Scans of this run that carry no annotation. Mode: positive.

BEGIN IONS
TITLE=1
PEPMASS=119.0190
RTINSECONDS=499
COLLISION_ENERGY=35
116.283 999
69.070 868
64.541 859
63.650 813
END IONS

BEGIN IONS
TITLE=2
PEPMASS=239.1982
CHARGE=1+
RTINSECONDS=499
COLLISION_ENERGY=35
239.199 999
161.935 73
51.063 71
222.168 68
END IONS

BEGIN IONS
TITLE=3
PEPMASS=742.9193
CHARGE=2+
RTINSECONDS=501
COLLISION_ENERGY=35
742.925 999
285.157 909
143.118 751
70.065 695
87.056 687
86.097 482
398.240 462
1442.264 406
109.390 371
76.621 362
332.397 362
1405.541 358
110.176 346
228.134 336
199.776 326
817.296 323
63.244 306
183.300 302
93.715 295
214.540 291
65.890 273
71.088 266
END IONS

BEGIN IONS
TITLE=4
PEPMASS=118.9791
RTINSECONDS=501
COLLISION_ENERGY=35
69.070 999
84.737 929
66.765 834
90.190 821
107.537 811
51.846 754
78.158 702
80.675 666
END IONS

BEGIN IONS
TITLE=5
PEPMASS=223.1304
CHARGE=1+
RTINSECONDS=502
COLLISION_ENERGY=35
149.023 999
191.105 977
223.132 960
209.012 615
204.166 355
80.948 275
END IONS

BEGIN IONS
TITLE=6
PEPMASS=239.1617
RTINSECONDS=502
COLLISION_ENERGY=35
239.162 999
57.070 255
228.993 205
81.070 191
END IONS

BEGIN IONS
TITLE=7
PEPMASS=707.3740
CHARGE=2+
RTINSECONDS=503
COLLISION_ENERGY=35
86.097 999
229.119 947
342.203 727
201.124 566
70.065 368
413.242 337
173.546 336
149.994 308
536.780 302
904.192 233
150.004 230
501.261 226
250.011 226
60.417 208
51.728 208
174.005 202
1180.278 201
518.971 200
96.926 197
51.642 197
356.449 192
125.067 191
149.975 189
242.630 183
140.015 183
237.688 179
70.902 177
91.754 174
657.145 170
150.515 164
END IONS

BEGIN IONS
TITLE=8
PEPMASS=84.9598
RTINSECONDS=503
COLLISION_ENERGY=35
73.438 999
82.658 939
51.173 930
50.399 920
END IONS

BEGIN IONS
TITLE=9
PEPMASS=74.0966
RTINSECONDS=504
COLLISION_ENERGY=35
74.097 999
57.034 112
END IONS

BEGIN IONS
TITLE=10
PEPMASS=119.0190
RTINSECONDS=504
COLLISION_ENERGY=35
60.458 999
113.451 989
76.688 968
111.930 960
70.611 950
116.530 922
76.877 910
71.435 896
56.130 890
90.530 887
85.244 886
73.630 868
71.543 851
END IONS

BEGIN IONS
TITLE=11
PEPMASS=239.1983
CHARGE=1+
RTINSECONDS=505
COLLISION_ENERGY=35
239.199 999
95.086 109
77.921 73
END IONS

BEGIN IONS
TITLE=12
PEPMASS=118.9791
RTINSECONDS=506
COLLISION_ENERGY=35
91.055 999
65.087 998
116.914 997
59.082 906
END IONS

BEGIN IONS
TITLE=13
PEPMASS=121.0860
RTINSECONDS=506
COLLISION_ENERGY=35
94.902 999
71.081 914
99.015 829
118.076 809
END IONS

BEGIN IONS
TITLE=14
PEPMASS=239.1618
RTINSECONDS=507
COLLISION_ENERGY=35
239.162 999
151.112 248
50.045 181
100.080 174
END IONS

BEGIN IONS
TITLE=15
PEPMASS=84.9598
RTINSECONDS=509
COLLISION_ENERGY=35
53.018 999
63.485 966
62.227 930
81.625 865
END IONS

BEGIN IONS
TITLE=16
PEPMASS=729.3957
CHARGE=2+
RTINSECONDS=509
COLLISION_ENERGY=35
86.097 999
72.081 518
599.821 512
189.124 500
635.841 427
600.323 426
635.341 372
328.164 353
70.065 323
230.114 268
670.862 267
186.088 257
143.082 249
353.181 229
445.246 211
101.071 210
408.222 209
359.156 206
76.484 200
168.689 197
118.087 191
463.857 191
260.162 190
88.140 189
257.125 188
51.806 185
123.125 185
216.623 184
66.108 183
118.398 182
61.858 181
65.764 181
207.267 180
240.748 180
133.195 179
73.425 175
END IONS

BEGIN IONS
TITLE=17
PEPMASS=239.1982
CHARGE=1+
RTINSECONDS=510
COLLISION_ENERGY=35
239.199 999
113.060 138
127.076 108
81.070 88
95.049 78
67.054 64
164.908 63
54.981 63
END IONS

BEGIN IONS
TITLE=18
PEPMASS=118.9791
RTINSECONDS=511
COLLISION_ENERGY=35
69.070 999
87.081 891
78.099 831
106.185 748
56.627 719
98.825 706
57.295 693
61.292 632
END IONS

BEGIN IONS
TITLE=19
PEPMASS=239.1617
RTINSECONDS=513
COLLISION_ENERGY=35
239.163 999
127.076 291
113.060 281
81.070 192
94.052 142
END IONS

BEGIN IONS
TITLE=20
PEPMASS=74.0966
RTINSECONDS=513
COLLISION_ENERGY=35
74.097 999
70.566 96
68.826 89
65.481 87
END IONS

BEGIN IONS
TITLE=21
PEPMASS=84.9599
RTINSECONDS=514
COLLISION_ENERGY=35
56.965 999
55.857 886
80.795 801
67.310 749
59.429 731
66.692 705
END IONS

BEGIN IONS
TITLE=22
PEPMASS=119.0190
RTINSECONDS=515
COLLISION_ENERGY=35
67.340 999
57.200 969
86.442 924
76.487 903
52.046 900
78.658 879
END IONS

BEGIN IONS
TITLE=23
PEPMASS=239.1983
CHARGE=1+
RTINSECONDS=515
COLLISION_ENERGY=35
239.199 999
127.076 90
81.070 86
95.086 80
230.991 77
89.108 69
END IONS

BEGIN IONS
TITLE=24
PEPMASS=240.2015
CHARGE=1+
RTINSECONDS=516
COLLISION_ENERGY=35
240.202 999
76.593 680
176.282 673
67.609 634
75.555 604
END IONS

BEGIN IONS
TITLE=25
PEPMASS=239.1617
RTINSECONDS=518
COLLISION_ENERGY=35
239.162 999
95.086 198
81.070 186
127.076 177
130.894 139
END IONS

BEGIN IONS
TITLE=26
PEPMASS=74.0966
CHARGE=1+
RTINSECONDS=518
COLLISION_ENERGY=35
74.097 999
70.318 105
70.705 96
50.469 86
END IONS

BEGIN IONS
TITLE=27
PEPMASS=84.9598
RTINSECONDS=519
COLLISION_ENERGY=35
69.252 999
52.385 866
67.356 818
59.654 768
69.883 745
79.556 713
51.929 682
63.870 670
END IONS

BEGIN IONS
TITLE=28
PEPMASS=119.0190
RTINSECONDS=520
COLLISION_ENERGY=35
69.070 999
83.916 970
109.985 858
54.037 801
97.937 755
END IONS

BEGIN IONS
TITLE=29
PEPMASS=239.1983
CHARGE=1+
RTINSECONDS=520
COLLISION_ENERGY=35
239.199 999
67.054 128
120.965 113
219.090 96
90.054 95
105.070 90
125.061 84
END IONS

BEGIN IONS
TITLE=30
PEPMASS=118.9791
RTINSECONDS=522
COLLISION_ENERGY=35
90.038 999
56.078 965
58.965 901
77.053 837
END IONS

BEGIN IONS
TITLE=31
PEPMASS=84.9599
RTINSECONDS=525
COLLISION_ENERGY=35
65.868 999
62.495 987
80.447 901
59.280 888
56.086 870
END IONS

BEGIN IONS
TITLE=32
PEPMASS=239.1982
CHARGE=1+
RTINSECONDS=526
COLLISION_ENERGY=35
239.199 999
123.081 167
123.044 144
95.086 126
109.065 115
62.930 93
96.861 89
92.009 88
113.097 84
152.989 82
57.952 79
END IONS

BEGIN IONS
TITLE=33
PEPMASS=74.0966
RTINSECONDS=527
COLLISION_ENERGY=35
74.097 999
53.305 94
58.766 77
52.236 75
56.308 75
58.055 73
END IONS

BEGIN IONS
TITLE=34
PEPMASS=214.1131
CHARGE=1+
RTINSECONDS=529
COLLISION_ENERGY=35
214.114 999
95.049 348
125.056 263
83.060 208
86.084 182
190.157 181
101.135 181
191.883 175
50.941 160
51.031 159
END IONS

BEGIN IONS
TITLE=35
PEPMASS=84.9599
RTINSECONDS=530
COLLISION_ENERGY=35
61.113 999
70.517 934
76.300 920
59.685 897
75.643 857
82.588 787
END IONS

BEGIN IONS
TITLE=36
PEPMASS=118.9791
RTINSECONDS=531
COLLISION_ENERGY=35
72.081 999
91.588 888
96.741 875
72.045 852
83.333 780
50.999 715
END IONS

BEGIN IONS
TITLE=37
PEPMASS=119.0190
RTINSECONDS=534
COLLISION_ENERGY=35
72.081 999
90.450 885
81.660 855
72.641 853
75.002 712
66.337 696
117.308 659
114.607 648
55.776 644
END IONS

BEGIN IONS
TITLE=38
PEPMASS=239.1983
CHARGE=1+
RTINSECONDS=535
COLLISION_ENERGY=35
239.199 999
81.070 117
123.045 89
107.086 73
109.102 73
93.880 71
146.819 64
227.130 64
92.074 64
122.873 64
116.935 60
END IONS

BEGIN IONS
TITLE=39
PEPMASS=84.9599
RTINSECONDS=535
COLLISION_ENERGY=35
63.862 999
71.059 961
65.352 952
77.418 913
66.778 912
66.108 863
END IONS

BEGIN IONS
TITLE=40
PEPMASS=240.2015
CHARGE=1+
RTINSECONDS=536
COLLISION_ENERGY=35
240.202 999
79.670 573
100.410 526
105.765 502
172.483 444
225.119 439
80.948 432
END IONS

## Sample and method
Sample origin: Vibrio cholerae
MS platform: Thermo Fusion Orbitrap
Method: rp pos
Material: bacterial cells
Strain: N16961 background
This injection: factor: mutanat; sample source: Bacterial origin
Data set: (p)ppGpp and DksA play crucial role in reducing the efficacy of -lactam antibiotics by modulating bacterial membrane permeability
